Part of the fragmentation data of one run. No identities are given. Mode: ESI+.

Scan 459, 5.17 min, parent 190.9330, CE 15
77.0384  100
107.0475  95
107.9593  50
128.0509  55
132.9026  55
135.0421  55
149.9056  37
152.9041  69

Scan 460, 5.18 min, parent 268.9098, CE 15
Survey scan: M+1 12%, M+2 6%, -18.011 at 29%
85.0739  38
93.0711  100
128.8716  36
130.0765  57
139.8613  43
141.9113  34
143.9832  62
148.9180  40
149.9184  70
150.1864  77
150.9018  57
167.9340  40
174.1344  40
184.0710  83
186.8835  78
186.9186  57
192.8665  81
193.8688  36
193.9115  47
194.9049  77
205.9842  40
212.8822  43
213.9375  100
217.8607  47
231.0474  45
235.7924  40
238.1529  60
248.8902  40

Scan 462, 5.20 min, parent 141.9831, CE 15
78.6566  49
103.2001  100

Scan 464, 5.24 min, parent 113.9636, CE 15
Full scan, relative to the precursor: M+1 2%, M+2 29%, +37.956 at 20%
51.5880  100
54.5439  47
55.2584  87
56.0579  38
56.8356  67
61.7951  51
67.7405  44
76.1699  95
77.8571  47
82.7893  69
84.6078  64
89.6663  82
92.5295  69
95.8470  86
98.5213  44
102.5660  73
108.8070  56
109.8517  33
111.9967  39

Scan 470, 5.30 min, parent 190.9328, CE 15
53.0041  54
60.9545  21
66.0261  34
71.0591  27
72.9364  19
79.9152  29
87.0469  25
107.0486  58
108.0905  27
112.9670  23
116.9305  16
118.0420  16
132.8971  11
132.9023  46
135.0461  100
135.0935  24
150.1196  18
150.9119  22
158.0062  15
159.8514  23
160.8042  38
161.1127  41
170.1007  18
179.9208  34
179.9905  29
181.8609  35

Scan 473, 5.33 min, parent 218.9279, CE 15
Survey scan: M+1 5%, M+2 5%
82.9783  44
116.9277  58
118.9258  100
124.8328  41
133.9103  56
136.9153  67
136.9243  36
136.9319  46
143.0748  35
143.0798  71
151.9202  38
165.9681  41
175.0864  62
177.0488  44
177.8972  54
183.0328  72
203.1439  38

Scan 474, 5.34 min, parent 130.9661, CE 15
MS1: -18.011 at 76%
62.5238  17
103.9714  100
128.0019  14

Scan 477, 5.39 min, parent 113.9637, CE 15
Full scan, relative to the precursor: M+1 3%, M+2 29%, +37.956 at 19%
50.7750  89
54.3501  83
69.0696  100

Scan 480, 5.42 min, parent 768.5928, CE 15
84.0439  61
170.0597  54
171.0652  100
195.0799  37
198.0955  43
241.0805  30
308.0796  41
349.0336  50
390.0920  33
399.1566  35
461.7825  41
479.1391  33
486.6604  50
502.2114  39
511.2860  65
513.8861  70
531.7307  65
546.8497  43
597.7084  48
620.9270  59
632.6923  33
654.1036  33
674.5929  41
687.8727  78
691.4472  41
703.7714  48
724.5671  33
750.9417  35

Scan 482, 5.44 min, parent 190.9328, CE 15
61.9119  35
64.9419  45
71.0443  38
77.0347  77
78.9949  37
79.0835  38
82.9884  27
87.9707  87
91.9861  37
93.0042  72
102.9848  50
107.0470  100
109.9708  53
115.0870  37
129.8936  60
135.0444  57
135.1483  32
139.9930  33
140.9729  63
147.8455  30
152.9040  27
164.8535  57
172.8459  77
175.2190  23
175.9174  53
185.9902  52
187.0374  23

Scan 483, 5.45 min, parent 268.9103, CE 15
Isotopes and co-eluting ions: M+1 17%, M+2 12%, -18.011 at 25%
73.9530  60
84.9627  90
99.0404  67
122.0592  54
128.0607  40
139.8678  29
149.9069  29
149.9149  46
155.8617  77
159.0547  50
160.8843  37
166.9343  37
168.9313  56
183.0558  38
184.9405  71
188.8771  60
190.0020  100
190.8891  62
192.8688  46
195.9130  42
208.8481  37
212.9467  42
218.8821  27
222.8809  52
233.2051  46
265.9145  50

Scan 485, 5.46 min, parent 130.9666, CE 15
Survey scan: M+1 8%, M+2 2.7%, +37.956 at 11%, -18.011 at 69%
89.9382  36
124.9654  100
125.9688  34

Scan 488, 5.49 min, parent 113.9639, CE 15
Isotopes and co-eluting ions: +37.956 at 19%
56.9986  47
57.9844  35
68.0490  100
70.8893  73
86.9996  25
100.8798  27
105.9749  29

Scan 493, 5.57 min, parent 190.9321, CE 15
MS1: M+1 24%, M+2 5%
55.0331  80
56.0394  39
73.9039  39
80.0581  95
101.0401  30
104.9548  57
107.0490  73
108.9302  96
120.0640  39
127.8613  39
127.9108  53
129.0976  39
132.9060  68
135.0448  37
136.0478  100
143.1859  64
149.0304  32
154.9205  59
155.9579  64
156.0403  34
157.0189  32
159.9512  52
168.9250  39
170.0443  34
174.0019  41
174.7868  41
177.9964  39
182.0231  66

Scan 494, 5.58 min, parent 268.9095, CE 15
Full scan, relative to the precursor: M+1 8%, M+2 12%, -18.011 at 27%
96.9541  51
108.9572  33
110.9321  64
113.8687  40
113.9634  89
124.0059  64
126.8770  36
128.8958  58
139.8623  64
149.9029  31
153.0667  78
153.8626  33
156.8903  37
166.9357  62
172.0383  47
175.1048  58
191.8821  36
213.8209  67
215.8275  49
216.9367  31
221.9671  80
228.8932  66
254.1897  47
261.2039  100

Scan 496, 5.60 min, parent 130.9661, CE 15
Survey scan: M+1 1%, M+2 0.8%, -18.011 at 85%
100.9588  100
115.9632  91

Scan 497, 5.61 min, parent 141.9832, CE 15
84.0809  55
99.0313  92
102.9551  100
128.0650  62

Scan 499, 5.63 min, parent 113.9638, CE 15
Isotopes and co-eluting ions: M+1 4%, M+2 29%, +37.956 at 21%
69.9726  55
71.0279  73
78.0701  64
86.8947  27
94.1014  37
99.9577  100
104.0567  43
109.1124  37
111.0563  41

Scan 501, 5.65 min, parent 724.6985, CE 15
126.0930  45
155.0790  27
214.1628  48
221.1042  27
242.0517  24
294.1548  23
322.2050  25
346.1558  25
356.9496  34
424.2277  26
429.9078  64
455.0898  21
477.2447  32
488.9442  22
536.8480  24
566.1417  59
580.5642  22
605.6213  27
609.2275  36
630.3243  21
632.3449  46
645.6146  38
646.2647  46
686.5895  23
687.8038  25
703.2145  31
708.5522  45
716.2520  100

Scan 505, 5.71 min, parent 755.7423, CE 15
70.0652  6
72.0804  5
84.0448  4
86.0956  3
129.0667  4
143.1181  4
183.1490  8
211.1438  4
258.1033  3
268.1650  3
668.6912  4
674.0334  8
674.3654  9
674.6996  3
694.0358  3
699.0398  76
699.3752  100
699.7056  47
699.7163  23
700.0453  22
700.3731  11
700.3841  4
722.7131  4
723.0520  3
755.7360  6
755.7512  3

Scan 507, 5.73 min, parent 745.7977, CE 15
84.0804  7
86.0954  8
120.0795  6
129.1025  7
136.0759  10
215.1375  8
222.1187  5
239.1527  6
468.7817  5
474.2173  4
527.2706  5
551.6655  4
579.3193  5
590.2950  5
594.3370  4
689.3558  7
693.9735  5
697.5760  5
715.3370  5
719.7296  8
719.9739  4
720.9818  5
723.1428  9
729.2086  4
737.2098  6
739.3823  4
740.6049  4
745.7952  100

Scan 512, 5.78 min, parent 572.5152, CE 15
86.0968  94
110.0693  44
122.0720  68
129.1003  42
129.1052  41
167.0924  90
169.0929  35
195.0882  44
211.1203  35
225.1036  35
231.9915  35
239.0964  34
239.1109  99
240.1147  36
252.1362  34
306.2602  42
352.2019  65
387.2125  42
407.1755  55
417.1285  50
460.2009  39
479.5714  33
537.5477  45
546.2712  100
557.8207  55
560.0639  99
564.6201  34
564.8233  95

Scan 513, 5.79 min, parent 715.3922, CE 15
110.0721  34
195.0912  31
229.1032  33
333.7726  31
335.1673  28
359.1793  28
495.2994  29
501.7093  35
525.8010  30
590.9760  46
614.5238  42
624.3265  32
651.3395  65
658.8160  40
660.9749  52
663.8427  31
669.4942  41
693.1330  41
694.7867  58
699.9211  69
710.4899  43
711.5274  31
712.1622  45
712.1816  44
712.3403  60
712.4976  65
713.8735  38
715.3877  100

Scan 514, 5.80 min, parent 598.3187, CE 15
136.0784  82
139.0515  60
155.0759  54
164.0433  61
192.1537  77
217.1307  52
234.1176  51
242.8419  42
248.1438  41
290.1098  41
298.1534  45
303.1783  61
415.2449  55
457.2706  59
472.4830  51
477.1236  48
493.7213  48
493.8216  44
498.6970  65
523.6830  51
539.4500  48
559.7715  42
569.3160  63
582.6494  97
584.1147  76
585.8272  100
586.6035  93
594.1050  72

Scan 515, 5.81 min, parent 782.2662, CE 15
70.0645  29
120.0787  30
191.1188  28
239.1215  26
294.8567  29
415.2135  21
429.2427  23
566.7849  22
608.8408  65
618.8234  38
628.5514  21
647.9772  28
654.3201  21
658.8232  37
680.3568  29
686.0923  69
690.3689  23
716.5057  20
719.0248  46
734.5799  36
738.7976  23
741.3115  28
748.8752  23
754.8357  21
779.5513  35
779.8840  100
780.0638  40
780.0765  34

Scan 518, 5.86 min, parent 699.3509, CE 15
94.0658  50
104.0523  52
129.1011  46
159.0907  62
178.0626  49
195.1155  54
200.1400  46
227.1087  57
323.1244  49
415.2093  83
437.7467  49
454.2277  49
526.7047  91
544.2624  53
573.7758  67
582.2690  59
589.9207  51
591.8065  63
599.9767  59
600.8014  63
603.1932  49
616.6833  82
646.6616  53
658.8628  71
666.4219  51
667.3866  59
680.5994  100
682.1645  54

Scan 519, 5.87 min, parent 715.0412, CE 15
84.0467  63
84.0802  67
110.0706  54
129.1042  52
130.0468  42
136.0768  49
170.0600  45
248.1149  42
336.1627  86
503.2023  60
537.7476  73
568.2609  82
574.1143  49
576.2257  42
586.0740  65
597.3234  76
600.8129  49
602.3506  43
628.5753  66
638.6481  63
640.3187  81
640.8209  96
653.3096  52
675.6904  73
689.0436  52
692.3806  48
700.8524  100
710.8752  51

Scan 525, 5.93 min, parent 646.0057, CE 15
65.0560  33
84.0803  65
86.0950  48
115.0882  34
120.0823  93
129.1038  60
136.0739  49
188.0791  33
217.0854  63
235.1463  52
330.8443  35
378.1621  43
414.7368  36
506.2874  39
509.0498  38
510.5787  39
537.4802  53
545.7878  40
546.3022  63
550.0839  51
555.7120  100
565.8615  37
585.0483  52
585.5619  37
594.0884  43
625.8174  40
630.0709  78
632.5713  44

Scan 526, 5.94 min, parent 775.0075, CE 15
84.0813  72
196.0915  41
333.0753  41
461.7890  44
534.6988  45
568.2916  49
593.5594  64
599.0922  41
605.7457  38
608.2906  37
612.2936  48
657.8323  39
669.3333  39
685.3508  39
694.9739  39
702.0060  49
707.8635  37
711.8678  86
714.7157  41
733.7084  43
734.3994  68
740.3403  98
757.1630  44
763.4195  100
767.8527  48
769.1605  50
769.8955  61
771.8009  59

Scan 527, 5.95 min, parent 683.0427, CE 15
84.0430  62
84.0815  63
86.0602  36
129.1030  52
136.0750  94
236.1281  57
240.0872  40
257.9959  38
361.3909  40
366.8458  42
385.0854  47
512.9705  46
515.7601  57
519.7123  37
529.2545  40
537.9382  54
586.7540  69
607.9863  63
609.2515  41
610.0317  40
632.3505  38
633.3545  46
642.6312  87
654.5479  40
659.5172  66
674.8269  49
675.1187  37
683.0327  100

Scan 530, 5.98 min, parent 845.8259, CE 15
72.0807  2
84.0812  4
86.0963  3
102.0553  2
120.0799  2
129.0998  3
129.1046  4
136.0773  2
147.1152  2
185.1671  2
226.1194  3
446.2627  2
792.4926  2
803.3866  2
803.4058  2
803.5878  3
804.0013  3
828.1160  2
833.5380  2
840.4185  2
842.0205  2
842.4363  3
842.6236  3
842.8226  4
843.8380  3
844.1379  2
844.3076  3
845.8251  100

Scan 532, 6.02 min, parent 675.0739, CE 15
102.0555  38
110.0716  37
129.0653  54
129.1042  46
136.0745  69
244.1244  83
279.1207  37
300.1412  47
313.1530  50
342.1332  50
374.1716  40
396.2203  44
406.1857  66
418.0577  46
427.1376  44
454.1395  37
473.4769  37
507.2772  84
542.9694  38
589.1221  39
589.8466  61
635.2758  38
641.3218  63
645.3046  40
650.0464  100
663.8281  84
672.8892  40
673.4036  64

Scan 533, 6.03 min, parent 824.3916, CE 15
84.0823  44
91.0534  44
110.0724  52
120.0817  90
136.0740  92
217.0774  45
217.0831  59
223.1083  56
226.1204  42
322.0828  40
341.1515  41
366.1806  40
494.2392  72
518.7477  44
609.8354  43
648.8248  40
698.3742  79
721.0158  79
723.0516  81
723.8546  69
736.2781  42
749.8807  43
753.9992  46
795.5094  50
802.1280  57
815.1224  90
822.3991  48
822.6222  100

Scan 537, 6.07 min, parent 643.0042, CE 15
86.0969  47
93.0456  27
110.0713  100
120.0788  27
136.0750  25
150.0681  29
155.1242  27
201.1246  25
277.1407  26
292.2001  26
305.1412  27
375.2404  25
380.1929  24
492.7264  30
527.4773  28
527.6737  41
533.8169  33
534.3149  25
550.1980  25
556.5500  25
568.4908  40
572.5306  44
585.0894  24
587.6001  33
622.6062  29
629.3486  36
639.5270  32
640.6163  44

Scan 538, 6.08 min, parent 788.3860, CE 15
110.0719  69
120.0807  71
129.1009  78
170.0580  42
324.1429  52
583.6494  38
604.5145  46
604.9764  51
679.3760  46
682.7128  39
683.3671  53
733.9760  53
734.1194  47
737.0391  49
750.1492  68
758.4841  58
760.7291  54
766.1544  38
775.3422  58
775.5752  60
777.1453  41
785.5300  39
786.4179  49
786.6174  51
786.7155  44
786.7444  100
786.7639  94
786.8047  50

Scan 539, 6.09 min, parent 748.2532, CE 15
70.0637  46
84.0817  36
110.0718  52
120.0817  56
359.7278  58
425.1344  44
474.3706  100
522.4686  72
602.5870  36
642.3490  64
643.6014  40
649.3750  44
688.6304  96
689.9366  52
692.1965  68
698.7056  47
703.3562  53
717.4456  96
720.1838  78
721.7141  53
725.3109  42
731.3624  63
734.1906  51
736.1010  37
743.1592  49
744.5388  38
745.5388  51
746.2634  58

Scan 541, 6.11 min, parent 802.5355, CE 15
110.0708  33
110.1369  35
120.0806  76
582.2513  41
687.3290  34
692.6682  36
726.1755  100
728.3917  57
734.5939  35
747.4016  35
748.4573  38
757.9800  33
763.7144  35
767.2941  42
769.6764  56
769.8289  54
775.8192  46
780.2129  53
780.3956  32
792.6262  89
793.1847  32
797.1837  33
797.8783  39
797.9664  53
800.0634  33
800.3113  96
800.7236  41
802.5340  51

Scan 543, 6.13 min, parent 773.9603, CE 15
86.0969  71
120.0834  35
129.1029  100
136.0772  33
185.1665  54
346.6612  42
602.7831  41
613.3428  50
614.2925  34
615.9006  54
624.3607  33
654.5732  32
660.3600  33
670.7260  41
678.9263  74
685.0905  32
690.1461  31
703.3405  57
715.0059  38
715.3602  48
722.6898  36
751.5268  59
753.9911  56
757.6373  33
763.2975  49
765.8782  46
766.3694  33
770.1317  38

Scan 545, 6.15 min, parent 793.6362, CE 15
84.0813  62
86.0966  32
110.0704  42
129.1017  56
723.4638  29
727.7288  30
737.0552  32
740.2224  27
740.3704  27
748.9172  29
767.5654  33
776.5178  33
781.5333  29
782.0123  36
782.0803  38
788.6940  29
788.9586  27
789.9771  62
790.3057  37
790.3232  27
790.8072  48
790.8713  30
791.5396  72
791.9657  63
792.0641  37
792.0864  100
792.0988  27
793.6384  82

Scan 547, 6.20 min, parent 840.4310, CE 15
51.9478  61
54.9630  38
55.9549  38
55.9789  40
55.9982  36
58.0532  68
60.9083  52
62.8999  34
64.9047  72
71.0109  100
71.9553  44
83.0590  37
85.9870  45
86.0176  52
98.1269  40
107.1192  31
107.8540  36
108.9759  42
109.9730  41
110.8804  33
124.9727  50
146.0441  42
150.8933  36
152.1027  51
165.1134  45
187.1439  74
264.1189  43
798.6405  50

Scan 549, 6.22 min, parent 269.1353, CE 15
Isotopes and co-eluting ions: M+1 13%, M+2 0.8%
124.9045  73
137.0945  10
139.0566  13
141.0690  26
155.8573  10
159.0642  10
210.9119  10
231.8893  12
269.1351  100

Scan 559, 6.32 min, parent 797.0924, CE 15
51.0379  50
52.0160  43
52.9416  54
56.0142  47
56.9874  41
63.9772  75
74.9464  41
78.0605  64
81.0880  52
83.0339  74
84.0810  72
86.0959  40
93.9649  72
94.0969  60
104.9504  40
110.0716  83
111.1242  42
120.0809  72
122.1137  57
129.1019  100
137.9627  52
142.9098  65
149.0435  54
165.0559  45
182.0269  43
187.7771  61
228.1081  58
782.7164  42

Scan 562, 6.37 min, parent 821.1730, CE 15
70.0658  49
84.0809  61
86.0969  60
110.0718  94
120.0798  57
129.1014  71
593.8823  33
640.6163  54
652.4728  39
656.4787  44
658.8707  47
687.3587  35
693.6981  31
699.7438  41
702.1861  38
746.1100  31
746.3900  43
749.7056  43
751.3889  40
753.3779  36
754.2542  33
760.7897  37
770.1966  48
785.4158  34
801.2678  60
812.8220  57
813.2838  100
818.5029  95

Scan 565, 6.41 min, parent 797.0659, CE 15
51.0292  86
53.0483  61
56.0157  68
56.0656  67
70.9306  83
71.8845  87
74.0807  59
75.9084  49
83.9003  67
86.0977  74
87.0895  100
98.1223  61
103.9922  61
110.0714  87
120.0813  64
129.1026  73
143.8950  51
144.0950  80
156.0047  76
176.8828  52
178.7942  60
208.8970  50
279.8255  48
290.2195  61
307.3040  86
433.1042  69
572.9209  51
644.6555  55

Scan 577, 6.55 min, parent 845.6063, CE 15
51.9873  50
59.9349  36
62.9882  34
66.8921  54
67.0318  70
67.0511  33
68.9790  31
72.8874  65
74.0964  37
93.1192  33
94.0371  81
115.0291  37
120.0806  100
125.9068  33
126.1276  43
135.0279  35
139.1780  52
145.1634  30
159.0735  40
182.8186  46
237.8862  41
253.1736  43
296.9321  32
338.7653  60
392.2514  67
576.3123  61
741.4745  31
838.4182  39

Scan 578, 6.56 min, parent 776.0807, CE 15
86.0961  37
110.0725  66
120.0808  46
129.1012  54
130.0484  46
136.0751  43
147.0763  40
165.0950  95
173.1296  45
187.1437  45
240.1316  42
249.1233  47
287.1490  36
341.2097  47
634.3152  36
667.5569  44
699.6921  42
715.8526  37
727.3706  44
730.0566  88
744.0742  40
761.1740  57
765.1357  45
765.3914  53
765.8966  63
768.0367  42
772.9227  100
774.0710  69

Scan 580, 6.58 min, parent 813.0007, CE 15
84.0802  37
86.0962  43
112.0778  40
129.1012  81
143.0801  37
155.0668  38
231.1129  44
238.1646  49
258.1453  56
389.1970  43
426.2297  80
438.2358  49
565.3066  49
613.7844  69
643.1077  39
727.0269  42
733.5889  48
739.6423  51
744.0560  70
751.8320  69
760.5591  71
763.6060  45
765.3918  44
765.7172  36
770.5858  73
797.4249  100
800.6497  56
807.2308  63

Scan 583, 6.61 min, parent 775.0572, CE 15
60.9342  49
70.9960  100
83.8938  60
83.9057  53
83.9389  85
83.9450  59
84.0364  77
86.9194  90
88.9322  83
91.9842  71
95.9114  76
96.9909  58
97.0238  50
108.0680  51
109.1333  57
110.0990  50
122.1109  50
124.8948  51
139.8156  70
139.8471  74
139.9056  73
139.9227  49
140.0161  59
140.1073  51
148.0772  58
192.9873  68
226.1533  53
237.9368  65

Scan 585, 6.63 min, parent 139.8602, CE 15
94.9738  87
98.9620  100
104.7871  62

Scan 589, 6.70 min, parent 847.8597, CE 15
53.9556  38
70.0651  42
84.0443  78
84.0809  100
86.0964  85
110.0718  33
120.0806  48
129.1020  100
130.0494  45
136.0759  50
136.9124  39
159.0912  42
205.9521  43
226.1182  35
230.0960  46
811.8462  38
816.4285  41
823.8608  35
826.2557  35
833.4240  34
834.0128  35
835.9499  31
836.3940  37
838.1545  40
839.4096  38
842.4146  39
842.4305  46
844.7709  40

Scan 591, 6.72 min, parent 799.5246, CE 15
70.0649  55
84.0446  69
84.0803  76
86.0964  100
120.0824  48
129.1026  96
130.0652  40
136.0769  35
155.1179  37
159.0912  57
689.6853  39
742.7720  51
746.6680  52
764.1072  40
766.0593  39
768.9913  63
771.5570  35
771.9806  48
774.1007  34
777.3023  37
780.7798  45
781.6755  42
787.0801  38
790.5814  55
791.5137  41
793.9213  37
795.2437  42
795.3652  73

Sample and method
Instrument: Waters SYNAPT G2-S
